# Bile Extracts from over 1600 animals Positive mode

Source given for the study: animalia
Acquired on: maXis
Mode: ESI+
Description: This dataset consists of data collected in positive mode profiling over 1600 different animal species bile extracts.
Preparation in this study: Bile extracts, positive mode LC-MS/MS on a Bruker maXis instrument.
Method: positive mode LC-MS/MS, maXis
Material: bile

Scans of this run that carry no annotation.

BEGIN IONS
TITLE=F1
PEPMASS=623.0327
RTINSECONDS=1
540.0058 100
623.0331 95
477.9896 42
558.0168 34
475.9942 23
455.9893 22
393.9698 22
415.9731 15
413.9774 15
331.9532 11
END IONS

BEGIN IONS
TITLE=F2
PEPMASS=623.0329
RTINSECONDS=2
540.0056 100
623.0328 97
477.9884 41
558.0176 35
475.9932 25
393.9701 22
455.9868 20
415.9721 15
413.9771 14
331.9531 12
END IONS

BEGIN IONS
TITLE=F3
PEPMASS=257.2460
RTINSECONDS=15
184.0723 100
124.9985 65
104.1066 55
98.9808 16
166.0589 11
140.0657 6
95.0838 5
182.0783 5
242.9093 5
233.0087 4
END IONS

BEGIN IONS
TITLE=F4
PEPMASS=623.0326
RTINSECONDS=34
540.0057 100
623.0321 94
477.9880 36
558.0154 35
393.9684 24
475.9957 23
455.9859 20
415.9711 16
413.9758 15
331.9514 13
END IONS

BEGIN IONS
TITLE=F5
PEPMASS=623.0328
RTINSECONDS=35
540.0060 100
623.0315 86
477.9888 37
558.0158 32
393.9693 23
475.9924 22
455.9877 20
413.9768 15
415.9714 15
331.9519 12
END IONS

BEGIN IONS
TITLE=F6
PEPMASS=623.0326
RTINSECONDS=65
540.0071 100
623.0312 94
477.9898 43
558.0171 35
475.9934 27
393.9700 23
455.9866 20
415.9702 16
413.9770 15
331.9518 14
END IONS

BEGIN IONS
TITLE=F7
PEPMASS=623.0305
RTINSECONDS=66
540.0058 100
623.0322 92
477.9887 38
558.0171 33
393.9688 26
475.9929 21
455.9879 19
413.9785 16
415.9738 16
331.9535 12
END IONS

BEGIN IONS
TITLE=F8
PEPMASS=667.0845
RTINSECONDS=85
622.0277 100
623.0169 20
540.0065 12
621.8116 8
621.8911 8
353.9597 7
558.0127 6
624.0293 5
602.0537 5
601.9982 4
END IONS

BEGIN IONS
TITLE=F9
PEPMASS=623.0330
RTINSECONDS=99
540.0055 100
623.0316 86
477.9906 36
558.0186 35
393.9689 23
475.9952 20
455.9879 18
413.9747 16
331.9527 13
415.9724 13
END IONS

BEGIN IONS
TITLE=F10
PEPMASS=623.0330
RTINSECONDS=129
540.0059 100
623.0322 92
477.9893 45
558.0150 34
393.9709 25
475.9941 24
455.9881 22
415.9739 16
331.9522 14
541.0067 14
END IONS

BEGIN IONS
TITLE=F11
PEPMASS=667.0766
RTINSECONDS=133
622.0314 100
540.0071 12
623.0344 10
622.9783 7
558.0305 7
457.9682 4
624.0300 4
393.9524 3
405.9697 3
559.0251 3
END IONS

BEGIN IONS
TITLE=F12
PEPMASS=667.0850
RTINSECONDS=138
622.0275 100
623.0434 16
539.9985 10
477.9730 7
457.9866 6
558.0185 6
476.0179 6
602.0004 5
386.9661 5
540.9928 4
END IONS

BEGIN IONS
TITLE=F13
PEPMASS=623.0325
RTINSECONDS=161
540.0062 100
623.0323 90
477.9881 41
558.0153 32
475.9933 23
393.9686 22
455.9875 21
415.9726 17
413.9772 16
331.9533 13
END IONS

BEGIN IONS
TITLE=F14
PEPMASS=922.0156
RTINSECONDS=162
922.0156 100
301.0736 11
789.9911 4
677.9753 2
622.0350 2
302.0683 1
711.9387 1
247.9386 1
718.9531 1
729.2499 1
END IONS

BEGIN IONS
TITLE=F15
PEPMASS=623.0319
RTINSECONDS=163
540.0051 100
623.0318 94
477.9873 41
558.0163 33
475.9939 27
393.9694 24
455.9867 22
415.9733 16
413.9768 16
541.0057 13
END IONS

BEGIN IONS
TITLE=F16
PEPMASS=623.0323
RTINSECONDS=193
540.0059 100
623.0338 87
477.9890 42
558.0168 35
475.9952 23
455.9874 23
393.9707 22
413.9768 17
415.9749 14
331.9530 13
END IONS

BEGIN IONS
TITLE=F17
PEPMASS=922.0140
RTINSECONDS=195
922.0142 100
789.9921 3
677.9821 1
453.9577 1
790.9847 1
644.0029 1
518.9669 1
467.1333 1
565.9756 1
709.6122 1
END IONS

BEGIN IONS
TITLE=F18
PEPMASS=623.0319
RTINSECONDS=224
540.0057 100
623.0309 90
477.9910 38
558.0184 36
475.9934 28
393.9691 23
455.9866 21
413.9760 15
415.9709 14
331.9533 14
END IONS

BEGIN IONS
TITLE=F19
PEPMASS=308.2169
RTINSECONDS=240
308.2177 100
290.2139 84
179.1363 13
262.2155 11
291.2085 8
216.9989 8
122.0520 8
292.2103 8
123.0629 8
236.9335 6
END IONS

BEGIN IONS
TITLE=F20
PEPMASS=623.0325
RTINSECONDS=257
540.0065 100
623.0310 86
477.9875 38
558.0167 37
393.9708 24
455.9885 19
475.9919 19
413.9787 15
415.9728 14
331.9526 13
END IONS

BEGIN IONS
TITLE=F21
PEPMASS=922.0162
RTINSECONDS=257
922.0115 100
677.9794 3
301.1444 1
565.9651 1
528.9137 1
460.9732 1
677.9304 1
454.9446 1
516.9442 1
453.9009 1
END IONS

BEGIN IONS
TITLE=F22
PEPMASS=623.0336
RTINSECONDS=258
540.0067 100
623.0342 84
477.9885 38
558.0184 32
393.9713 23
455.9879 22
475.9913 20
413.9775 16
415.9742 15
331.9531 13
END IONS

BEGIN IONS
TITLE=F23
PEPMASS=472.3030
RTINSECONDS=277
472.3078 100
120.0978 7
282.9070 7
319.9927 6
368.2903 6
211.1032 5
END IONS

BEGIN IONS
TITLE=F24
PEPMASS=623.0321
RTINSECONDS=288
540.0066 100
623.0325 93
477.9908 42
558.0178 37
393.9704 23
455.9859 21
475.9932 19
413.9739 18
415.9691 13
331.9502 12
END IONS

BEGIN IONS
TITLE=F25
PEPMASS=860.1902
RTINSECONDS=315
239.1620 100
644.0106 34
241.0693 16
240.1705 14
645.0336 8
521.8583 6
237.1927 5
239.0936 4
159.0615 4
237.1527 4
END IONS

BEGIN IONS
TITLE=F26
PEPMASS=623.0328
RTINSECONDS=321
623.0319 100
540.0056 94
477.9894 39
558.0161 30
393.9703 23
475.9955 21
455.9862 19
413.9741 15
415.9721 14
541.0085 13
END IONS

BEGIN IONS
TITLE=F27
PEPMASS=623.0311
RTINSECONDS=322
540.0061 100
623.0320 94
477.9883 38
558.0186 37
455.9866 21
475.9924 21
393.9698 19
413.9742 16
415.9723 12
541.0091 10
END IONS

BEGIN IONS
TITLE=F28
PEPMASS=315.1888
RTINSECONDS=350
187.1111 100
188.1193 18
199.1124 15
213.1149 13
213.1344 11
171.0730 10
131.0880 7
227.1456 7
173.0967 6
147.0691 6
END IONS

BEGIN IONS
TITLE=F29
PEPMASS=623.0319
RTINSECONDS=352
540.0075 100
623.0342 81
477.9879 38
558.0168 32
475.9938 28
393.9700 26
455.9841 23
413.9747 17
331.9530 14
415.9738 14
END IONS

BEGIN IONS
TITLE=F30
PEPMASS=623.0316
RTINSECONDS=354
540.0058 100
623.0311 88
477.9888 37
558.0181 28
475.9937 25
393.9688 22
455.9858 19
413.9769 15
415.9705 15
541.0041 13
END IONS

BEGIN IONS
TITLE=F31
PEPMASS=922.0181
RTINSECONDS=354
922.0131 100
104.1074 7
518.3325 4
789.9648 4
104.0837 4
519.3261 2
467.0189 2
302.0809 2
257.9988 2
223.1055 2
END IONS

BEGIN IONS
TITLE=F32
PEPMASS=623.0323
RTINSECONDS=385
540.0049 100
623.0325 95
477.9908 41
558.0168 33
393.9684 27
455.9870 23
475.9903 22
415.9694 16
331.9522 14
413.9787 12
END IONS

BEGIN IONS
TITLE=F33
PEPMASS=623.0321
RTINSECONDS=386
623.0330 100
540.0056 99
477.9887 35
558.0181 30
475.9943 29
393.9691 20
455.9874 18
415.9738 17
413.9774 16
331.9518 14
END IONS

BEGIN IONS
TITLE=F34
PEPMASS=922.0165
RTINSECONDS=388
922.0168 100
301.1402 53
302.1413 5
789.9548 4
677.9914 4
104.1107 3
241.0601 3
341.1911 3
690.9866 2
297.2129 2
END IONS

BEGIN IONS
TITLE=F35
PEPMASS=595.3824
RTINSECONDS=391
301.1407 100
135.0047 88
188.0324 86
481.2259 77
END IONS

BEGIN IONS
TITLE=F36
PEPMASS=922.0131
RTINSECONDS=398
922.0148 100
301.1411 31
302.1419 12
644.0097 6
502.3251 4
432.8421 3
636.2266 3
645.3124 3
594.8301 3
320.9036 3
END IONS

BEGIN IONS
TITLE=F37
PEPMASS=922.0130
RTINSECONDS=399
922.0151 100
301.1355 32
789.9877 6
677.9899 5
644.0046 5
302.1302 3
840.6581 3
303.2290 3
337.0261 3
446.6604 3
END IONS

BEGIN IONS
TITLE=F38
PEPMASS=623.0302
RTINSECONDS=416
623.0333 100
540.0046 96
477.9894 44
558.0129 37
393.9713 27
475.9924 25
455.9893 18
413.9763 17
331.9535 17
415.9708 14
END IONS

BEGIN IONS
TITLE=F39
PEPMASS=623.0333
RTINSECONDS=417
540.0070 100
623.0320 82
477.9878 35
558.0139 31
455.9863 24
393.9666 23
475.9898 19
413.9722 13
415.9685 11
541.0067 11
END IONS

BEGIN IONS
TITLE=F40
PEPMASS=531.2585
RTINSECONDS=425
531.2559 100
375.1703 9
431.2334 8
309.2156 7
115.9635 6
282.8954 5
252.8970 5
433.1330 5
175.9944 5
203.0815 5
END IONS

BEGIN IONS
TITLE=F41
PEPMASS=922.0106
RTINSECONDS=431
922.0093 100
301.1416 16
840.6794 7
677.9837 6
184.0661 5
254.8347 5
283.0141 4
301.0973 4
644.0120 4
154.0272 4
END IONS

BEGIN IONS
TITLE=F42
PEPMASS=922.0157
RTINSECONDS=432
922.0067 100
301.1324 13
158.9471 6
840.6492 6
430.8567 6
378.8791 5
540.9125 4
742.9672 4
147.0184 4
471.8981 4
END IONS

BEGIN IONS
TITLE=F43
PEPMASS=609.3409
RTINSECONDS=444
609.3381 100
282.2741 7
200.9390 6
607.3112 6
283.2451 5
158.9622 5
200.1090 5
132.9788 5
198.8643 5
215.1447 4
END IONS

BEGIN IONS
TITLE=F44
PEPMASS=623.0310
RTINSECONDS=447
540.0060 100
623.0308 79
477.9886 38
558.0181 31
475.9895 25
393.9659 22
455.9900 21
331.9521 15
413.9778 14
415.9719 12
END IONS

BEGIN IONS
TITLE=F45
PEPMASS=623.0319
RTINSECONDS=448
540.0052 100
623.0307 90
477.9880 39
558.0158 36
393.9676 28
455.9895 21
475.9835 18
413.9785 16
331.9548 15
415.9674 14
END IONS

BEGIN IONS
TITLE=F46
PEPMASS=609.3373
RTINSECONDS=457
609.3442 100
607.3124 13
200.9554 11
283.2589 5
161.0871 5
135.0054 4
278.8968 4
606.8905 4
242.9961 4
381.3205 4
END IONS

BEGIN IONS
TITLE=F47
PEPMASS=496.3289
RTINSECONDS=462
494.5575 100
496.3304 91
381.3054 12
158.9592 12
184.0775 11
226.9509 8
188.9411 8
494.4640 8
381.2487 7
494.4295 7
END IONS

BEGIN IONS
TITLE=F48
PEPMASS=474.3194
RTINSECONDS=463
474.3250 100
289.1616 29
133.0852 26
209.1323 23
200.9475 22
472.4140 20
135.0015 19
342.2297 19
472.2821 17
472.3261 17
END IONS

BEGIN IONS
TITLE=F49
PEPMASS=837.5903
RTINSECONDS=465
837.5931 100
184.0725 16
146.9827 3
226.9535 2
216.9274 2
776.5839 1
185.0778 1
653.5594 1
652.5815 1
777.6026 1
END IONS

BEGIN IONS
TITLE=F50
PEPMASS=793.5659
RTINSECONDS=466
793.5646 100
184.0750 16
185.0766 2
186.0774 1
226.9511 1
605.5471 1
216.9370 1
605.5152 1
241.0651 1
339.2932 1
END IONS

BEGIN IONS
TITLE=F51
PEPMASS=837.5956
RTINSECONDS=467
184.0746 100
837.5879 53
226.9490 24
146.9804 19
652.5967 16
184.0439 14
777.6114 9
653.6102 9
207.9902 9
782.5726 9
END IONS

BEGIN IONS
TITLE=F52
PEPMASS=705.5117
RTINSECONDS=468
705.5101 100
184.0736 21
185.0736 1
158.9651 1
184.0132 1
226.9492 1
186.0741 1
END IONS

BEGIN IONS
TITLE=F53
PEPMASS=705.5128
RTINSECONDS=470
184.0730 100
705.5162 34
185.0751 6
184.0276 5
226.9509 3
226.9299 2
104.1042 2
243.0327 1
200.9487 1
216.9083 1
END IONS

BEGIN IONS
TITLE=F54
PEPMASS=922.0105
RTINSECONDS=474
922.0112 100
226.9503 16
840.6514 14
200.9547 11
783.5782 10
840.5778 9
841.6633 9
374.0865 8
378.9154 6
308.9974 6
END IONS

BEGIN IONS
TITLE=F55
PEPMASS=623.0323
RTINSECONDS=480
540.0073 100
623.0359 92
477.9885 48
455.9857 35
393.9677 32
475.9970 26
558.0218 26
413.9773 22
415.9784 19
541.0109 15
END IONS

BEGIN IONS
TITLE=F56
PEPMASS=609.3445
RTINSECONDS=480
609.3374 100
200.9502 39
283.2639 19
226.9432 6
216.9148 5
218.9155 4
158.9668 4
607.3321 4
289.9015 4
311.2956 3
END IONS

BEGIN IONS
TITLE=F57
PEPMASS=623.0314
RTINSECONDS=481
540.0051 100
623.0281 74
477.9891 47
558.0145 30
475.9934 27
393.9703 26
455.9879 23
415.9730 17
351.9626 12
541.0048 11
END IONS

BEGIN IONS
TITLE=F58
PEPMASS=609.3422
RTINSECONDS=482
609.3392 100
200.9526 42
283.2671 24
158.9534 7
158.9710 6
206.8890 5
270.9762 5
607.3502 5
106.9601 4
171.0945 4
END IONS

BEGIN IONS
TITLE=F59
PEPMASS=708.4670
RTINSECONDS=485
184.0732 100
226.9533 18
706.5381 15
200.9466 11
185.0741 11
705.5151 11
158.9610 11
133.0853 8
394.8193 8
310.9301 8
END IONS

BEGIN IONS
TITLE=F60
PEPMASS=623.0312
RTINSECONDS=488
623.0281 100
540.0013 94
558.0135 38
477.9819 33
393.9683 30
455.9830 29
475.9988 28
331.9535 18
620.4095 16
415.9699 16
END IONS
